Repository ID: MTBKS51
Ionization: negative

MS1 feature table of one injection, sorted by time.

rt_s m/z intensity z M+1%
298 533.172 3.1e1 - -
298 436.985 2.8e1 - -
298 577.166 2.4e1 - -
298 1096.089 1.8e1 - -
298 102.954 1.2e1 - -
298 117.929 1.2e1 - -
299 785.985 3.8e1 - -
299 349.006 3.8e1 - -
299 394.008 2.0e1 - -
299 180.078 2.0e1 - -
299 715.085 1.6e1 - -
299 183.019 1.5e1 - -
299 150.030 1.4e1 - -
299 765.050 1.2e1 - -
299 188.950 1.2e1 - -
299 579.162 8.9e0 - -
299 539.116 7.2e0 - -
299 465.942 3.5e1 - -
299 1073.124 3.0e1 - -
299 739.068 2.0e1 - -
299 203.070 1.6e1 - -
299 789.002 1.4e1 - -
299 1098.097 1.0e1 - -
300 433.117 1.7e1 - -
300 700.110 9.5e0 - -
300 187.943 4.2e1 - -
300 402.124 2.6e1 - -
300 457.979 1.0e1 - -
300 121.033 9.1e0 - -
301 729.255 1.2e1 - -
301 153.052 9.1e0 - -
301 162.984 8.1e0 - -
302 496.079 4.2e1 - -
303 103.922 1.4e1 - -
303 618.107 2.4e1 - -
303 549.151 8.1e0 - -
303 499.179 8.1e0 - -
304 571.259 2.1e1 - -
305 615.211 2.5e1 - -
305 755.146 5.1e0 - -
305 163.039 1.3e1 - -
305 100.932 1.0e1 - -
306 146.946 1.0e1 - -
306 795.279 8.1e0 - -
306 704.103 7.1e0 - -
306 178.980 5.8e0 - -
306 439.981 4.1e0 - -
306 134.899 3.0e0 - -
307 173.866 1.2e1 - -
307 807.286 1.8e1 - -
307 537.339 8.0e0 - -
307 447.127 6.8e0 - -
308 367.174 1.7e1 - -
308 119.050 1.3e1 - -
308 611.113 2.5e1 - -
308 535.310 1.8e1 - -
308 115.923 1.6e1 - -
308 514.116 1.4e1 - -
308 301.112 1.2e1 - -
309 257.130 2.5e1 - -
309 657.102 2.0e1 - -
310 387.141 1.5e1 - -
310 352.856 8.1e0 - -
311 450.091 4.0e1 - -
311 283.119 2.1e1 - -
311 427.109 3.2e1 - -
311 103.922 1.1e1 - -
312 349.071 8.1e0 - -
312 533.166 2.3e1 - -
312 135.893 3.0e0 - -
313 178.976 1.0e1 - -
313 583.222 8.1e0 - -
313 581.350 5.1e0 - -
313 222.058 9.4e0 - -
313 134.992 7.1e0 - -
314 183.017 1.7e1 - -
314 115.921 1.6e1 - -
314 536.310 6.1e0 - -
314 615.178 4.5e0 - -
315 731.210 1.8e1 - -
315 162.981 9.8e0 - -
316 121.030 2.7e1 - -
316 764.243 5.1e0 - -
316 517.138 1.3e1 - -
317 902.292 3.1e1 - -
317 504.074 1.6e1 - -
317 178.974 9.1e0 - -
318 678.140 3.3e1 - -
318 515.008 1.8e1 - -
318 677.921 9.1e0 - -
318 481.091 4.3e1 - -
318 461.839 1.4e1 - -
318 678.958 5.1e0 - -
319 419.134 4.2e1 - -
319 223.061 3.4e1 - -
319 781.310 1.2e1 - -
319 535.142 2.2e1 - -
320 103.921 1.5e1 - -
320 471.233 7.1e0 - -
320 532.076 2.5e1 - -
320 606.062 5.1e0 - -
321 821.321 4.0e1 - -
321 102.948 2.3e1 - -
321 134.987 1.3e1 - -
321 793.322 1.1e1 - -
321 503.153 8.1e0 - -
321 611.139 4.0e0 - -
321 615.213 8.0e0 - -
321 805.260 5.1e0 - -
321 469.798 3.0e0 - -
322 102.951 2.7e1 - -
322 162.981 1.3e1 - -
322 118.995 4.1e0 - -
322 537.314 4.1e0 - -
322 180.896 4.1e0 - -
323 179.109 1.3e1 - -
323 100.930 1.2e1 - -
323 869.292 8.1e0 - -
323 190.929 1.1e1 - -
324 137.008 3.4e1 - -
324 759.237 1.2e1 - -
324 117.926 1.1e1 - -
324 796.300 6.0e0 - -
324 125.872 8.3e0 - -
325 765.128 1.6e1 - -
325 484.076 1.4e1 - -
325 720.166 9.1e0 - -
326 419.093 4.0e1 - -
326 594.173 2.7e1 - -
326 808.033 2.3e1 - -
326 622.220 2.0e1 - -
326 590.167 1.6e1 - -
326 162.981 1.5e1 - -
326 173.872 1.3e1 - -
326 480.094 1.0e1 - -
326 796.075 5.1e0 - -
326 678.133 2.3e1 - -
326 1237.262 1.8e1 - -
326 738.103 1.6e1 - -
326 716.062 9.1e0 - -
326 639.158 8.1e0 - -
327 102.945 2.1e1 - -
327 734.112 1.6e1 - -
327 409.186 1.6e1 - -
327 133.014 1.6e1 - -
327 573.166 2.7e1 - -
328 735.110 1.0e1 - -
329 190.934 9.2e0 - -
329 178.979 1.2e1 - -
329 112.984 9.1e0 - -
330 387.148 3.2e1 - -
330 133.009 1.6e1 - -
330 427.097 1.6e1 - -
330 174.878 8.1e0 - -
331 690.085 2.4e1 - -
331 118.991 9.5e0 - -
331 561.165 7.1e0 - -
331 190.930 9.1e0 - -
331 559.275 6.1e0 - -
332 535.306 2.8e1 - -
332 187.097 1.2e1 - -
332 125.877 1.1e1 - -
332 440.815 3.0e0 - -
333 593.179 2.0e1 - -
333 122.059 9.1e0 - -
333 431.103 6.1e0 - -
333 257.128 2.1e1 - -
333 218.869 9.1e0 - -
333 823.296 7.1e0 - -
334 100.930 1.0e1 - -
334 151.921 6.1e0 - -
335 757.238 1.8e1 - -
335 543.189 1.5e1 - -
335 352.853 6.1e0 - -
335 117.931 1.1e1 - -
335 103.917 1.0e1 - -
335 776.290 3.0e0 - -
336 146.936 1.7e1 - -
337 932.308 2.4e1 - -
337 101.931 4.1e0 - -
337 173.870 1.6e1 - -
337 933.296 1.4e1 - -
338 162.984 1.4e1 - -
338 621.346 1.0e1 - -
338 190.877 6.1e0 - -
338 523.344 2.0e1 - -
339 454.201 1.7e1 - -
339 117.928 1.3e1 - -
339 103.923 1.4e1 - -
341 478.102 5.1e0 - -
342 678.128 1.7e1 - -
342 543.166 4.3e1 - -
342 521.332 2.1e1 - -
342 112.987 7.3e0 - -
342 767.398 5.1e0 - -
343 602.276 2.3e1 - -
343 510.092 6.1e0 - -
343 123.909 4.1e0 - -
343 508.100 3.5e1 - -
343 134.986 1.2e1 - -
